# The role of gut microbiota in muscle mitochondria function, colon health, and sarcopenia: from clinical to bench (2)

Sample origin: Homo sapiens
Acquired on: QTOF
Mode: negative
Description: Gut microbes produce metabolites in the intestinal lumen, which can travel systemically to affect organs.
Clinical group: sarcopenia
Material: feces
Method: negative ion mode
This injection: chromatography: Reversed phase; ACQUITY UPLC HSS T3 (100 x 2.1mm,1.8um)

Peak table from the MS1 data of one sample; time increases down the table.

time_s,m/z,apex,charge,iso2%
13,103.977,2.7e2,-,-
14,264.933,2.7e2,-,-
15,605.885,2.5e2,-,-
21,327.920,2.8e2,-,-
27,605.885,2.8e2,-,-
29,103.977,3.0e2,-,-
32,311.942,2.7e2,-,-
33,113.970,2.8e2,-,-
34,103.977,2.6e2,-,-
41,207.967,8.2e2,-,-
41,538.990,7.7e2,-,-
41,162.940,7.0e2,-,-
41,301.975,4.2e2,-,-
41,230.076,4.2e2,-,-
41,981.016,4.2e2,-,-
42,227.101,1.2e3,-,-
42,287.110,6.6e2,-,-
42,399.954,3.5e2,-,-
42,243.075,9.2e2,-,-
42,402.999,7.6e2,-,-
42,560.984,6.5e2,-,-
42,497.931,4.7e2,-,-
42,578.956,3.1e2,-,-
43,450.920,1.5e3,-,-
43,532.924,1.3e3,-,-
43,516.950,1.2e3,-,-
43,576.958,9.1e2,-,-
43,254.968,8.9e2,-,-
43,614.926,7.2e2,-,-
43,548.896,6.8e2,-,-
43,630.900,6.5e2,-,-
43,305.023,6.0e2,-,-
43,500.976,5.9e2,-,-
43,338.969,5.4e2,-,-
43,674.935,5.2e2,-,-
43,592.932,4.9e2,-,-
43,658.960,4.8e2,-,-
43,354.942,4.7e2,-,-
43,298.925,4.7e2,-,-
43,314.897,8.2e2,-,-
